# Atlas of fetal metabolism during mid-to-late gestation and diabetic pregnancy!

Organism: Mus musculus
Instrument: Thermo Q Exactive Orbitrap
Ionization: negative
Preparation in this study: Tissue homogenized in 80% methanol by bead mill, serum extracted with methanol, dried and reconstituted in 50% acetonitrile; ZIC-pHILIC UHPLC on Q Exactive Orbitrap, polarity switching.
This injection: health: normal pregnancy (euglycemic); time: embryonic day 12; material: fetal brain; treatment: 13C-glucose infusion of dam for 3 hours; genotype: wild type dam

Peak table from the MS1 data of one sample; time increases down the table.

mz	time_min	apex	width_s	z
364.064	8.91	5.9e4	19	-
252.038	8.91	5.8e4	35	-
523.996	8.91	5.4e4	26	-
404.051	8.91	3.5e4	32	-
291.011	8.91	3.4e4	13	-
140.916	8.97	2.1e5	22	-
433.941	8.97	1.7e5	16	-
395.999	8.97	1.5e5	16	-
96.978	8.97	1.5e5	32	-
132.971	8.97	1.4e5	41	-
455.923	8.97	1.1e5	19	-
122.905	8.97	9.6e4	19	-
96.957	8.97	8.9e4	19	-
629.894	8.97	6.7e4	16	-
203.066	8.97	6.2e4	22	-
326.988	8.97	6.0e4	13	-
489.992	8.97	5.9e4	19	-
553.900	8.97	5.9e4	22	-
387.116	8.97	5.2e4	22	-
280.012	8.97	5.2e4	57	-
167.000	8.97	4.5e4	19	-
272.923	8.97	4.4e4	35	-
96.961	8.97	3.2e4	16	-
196.949	9.02	1.9e5	16	-
531.917	9.02	1.5e5	19	-
238.893	9.02	1.2e5	22	-
220.882	9.02	1.2e5	19	-
183.029	9.02	1.0e5	41	-
158.924	9.02	7.9e4	22	-
134.020	9.02	7.0e4	26	-
318.859	9.02	6.9e4	13	-
179.027	9.02	6.4e4	16	-
555.863	9.02	5.7e4	16	-
336.870	9.02	5.1e4	16	-
651.877	9.02	5.1e4	19	-
179.079	9.02	4.6e4	23	-
264.072	9.02	4.3e4	16	-
560.138	9.02	4.1e4	19	-
139.005	9.02	3.4e4	26	-
178.939	9.02	3.3e4	13	-
137.939	9.02	3.2e4	48	-
397.078	9.02	3.1e4	16	-
152.926	9.02	3.0e4	76	-
284.021	9.02	2.5e4	13	-
205.158	9.02	1.7e4	22	-
231.993	9.07	2.2e5	23	-
512.820	9.07	2.1e5	23	-
118.012	9.07	2.0e5	13	1
133.006	9.07	2.0e5	26	-
134.057	9.07	1.8e5	19	-
161.044	9.07	1.6e5	23	-
96.958	9.07	1.5e5	29	-
414.844	9.07	1.5e5	19	-
135.061	9.07	1.5e5	19	-
356.998	9.07	1.5e5	26	1
96.994	9.07	1.3e5	16	-
320.066	9.07	1.2e5	16	-
134.979	9.07	1.2e5	19	-
96.943	9.07	1.1e5	22	-
362.012	9.07	1.1e5	16	-
294.926	9.07	1.1e5	19	-
236.902	9.07	1.1e5	29	-
133.001	9.07	1.1e5	16	-
182.935	9.07	1.1e5	54	-
222.061	9.07	1.1e5	23	-
352.889	9.07	1.1e5	23	-
194.936	9.07	1.1e5	19	-
543.028	9.07	9.8e4	19	-
105.018	9.07	9.7e4	29	-
285.018	9.07	9.2e4	26	-
133.021	9.07	9.2e4	22	-
432.855	9.07	9.1e4	23	-
260.025	9.07	9.0e4	26	-
610.797	9.07	8.9e4	16	-
194.915	9.07	8.8e4	16	-
237.980	9.07	8.7e4	16	-
488.875	9.07	8.3e4	13	-
133.025	9.07	8.0e4	23	-
363.018	9.07	7.3e4	19	-
194.938	9.07	6.9e4	19	-
360.008	9.07	6.4e4	19	-
96.980	9.07	6.1e4	26	-
314.879	9.07	5.9e4	32	-
114.989	9.07	5.8e4	19	-
194.875	9.07	5.6e4	19	-
394.845	9.07	5.5e4	26	-
336.952	9.07	5.4e4	16	-
136.005	9.07	5.0e4	26	-
201.037	9.07	4.6e4	26	-
280.035	9.07	4.2e4	22	-
263.036	9.07	4.1e4	26	-
255.912	9.07	3.9e4	32	-
184.932	9.07	3.8e4	67	-
450.068	9.07	3.8e4	19	-
134.026	9.07	3.6e4	13	-
256.909	9.07	3.5e4	13	-
355.009	9.07	3.3e4	32	-
601.986	9.07	2.8e4	16	-
511.961	9.07	2.8e4	16	-
367.104	9.07	2.5e4	16	-
129.999	9.07	1.7e4	48	-
274.024	9.13	1.9e5	13	-
278.030	9.13	1.9e5	13	-
232.997	9.13	1.9e5	19	-
264.035	9.13	1.8e5	16	-
299.014	9.13	1.4e5	26	-
192.050	9.13	1.2e5	19	-
308.991	9.13	9.8e4	16	-
276.031	9.13	9.4e4	13	-
182.954	9.13	9.1e4	83	-
72.991	9.13	8.5e4	19	-
182.899	9.13	8.1e4	48	-
182.956	9.13	7.8e4	45	-
72.016	9.13	7.2e4	19	-
386.968	9.13	7.1e4	16	-
234.000	9.13	5.4e4	22	-
738.981	9.13	5.1e4	16	-
310.997	9.13	5.1e4	16	-
534.802	9.13	4.6e4	22	-
96.981	9.13	3.7e4	29	-
454.974	9.13	3.7e4	16	-
330.878	9.13	3.7e4	23	-
632.779	9.13	3.4e4	13	-
91.030	9.13	3.4e4	113	-
267.035	9.13	2.7e4	13	-
662.986	9.13	2.4e4	16	-
297.010	9.13	2.0e4	32	-
158.125	9.13	1.9e4	447	-
134.032	9.18	2.2e5	19	-
480.980	9.18	1.9e5	19	1
133.975	9.18	1.6e5	22	-
96.959	9.18	1.5e5	25	-
134.011	9.18	1.5e5	26	-
132.991	9.18	1.4e5	19	-
134.977	9.18	1.3e5	22	-
265.042	9.18	1.3e5	29	-
316.953	9.18	1.2e5	19	1
262.031	9.18	1.2e5	26	-
364.943	9.18	1.1e5	16	-
395.062	9.18	1.1e5	19	-
510.858	9.18	9.6e4	26	-
261.028	9.18	6.9e4	29	-
252.972	9.18	6.9e4	22	-
200.985	9.18	6.6e4	22	-
198.916	9.18	6.5e4	35	-
179.082	9.18	6.4e4	13	-
367.953	9.18	6.3e4	13	-
434.862	9.18	6.1e4	26	-
136.039	9.18	5.6e4	19	-
454.837	9.18	5.4e4	26	-
532.839	9.18	4.9e4	26	-
73.019	9.18	4.6e4	16	-
504.009	9.18	4.6e4	26	-
250.971	9.18	4.3e4	19	-
114.970	9.18	4.1e4	19	-
135.981	9.18	3.9e4	19	-
312.976	9.18	3.7e4	16	-
309.994	9.18	3.7e4	16	-
232.978	9.18	3.6e4	57	-
350.949	9.18	3.6e4	16	-
362.995	9.18	3.2e4	19	-
136.948	9.18	3.1e4	35	-
458.851	9.18	3.1e4	13	-
630.815	9.18	2.6e4	13	-
378.885	9.18	2.4e4	19	-
235.012	9.18	2.2e4	16	-
460.995	9.18	2.2e4	16	-
213.077	9.18	2.0e4	131	-
575.881	9.18	2.0e4	19	-
303.011	9.23	1.9e5	19	-
306.021	9.23	1.2e5	16	-
308.056	9.23	1.1e5	41	-
338.987	9.23	1.1e5	13	-
341.997	9.23	9.9e4	13	-
304.015	9.23	8.5e4	16	-
305.018	9.23	7.5e4	16	-
396.990	9.23	7.0e4	26	-
182.996	9.23	5.8e4	41	-
292.042	9.23	5.3e4	19	-
387.008	9.23	5.2e4	19	-
290.036	9.23	5.2e4	16	-
484.015	9.23	4.9e4	16	-
291.039	9.23	4.8e4	19	-
356.860	9.23	4.6e4	26	-
402.967	9.23	4.6e4	19	-
272.946	9.23	4.4e4	29	-
502.950	9.23	4.4e4	19	-
293.046	9.23	4.3e4	19	-
236.987	9.23	4.0e4	38	-
412.868	9.23	3.8e4	26	-
326.933	9.23	3.6e4	16	-
122.031	9.23	2.3e4	184	-
253.975	9.23	2.2e4	13	-
94.969	9.23	2.1e4	152	-
411.994	9.29	2.3e5	22	-
289.032	9.29	1.5e5	19	-
535.035	9.29	9.5e4	19	-
183.030	9.29	9.2e4	13	-
146.008	9.29	8.6e4	19	-
351.027	9.29	8.5e4	19	-
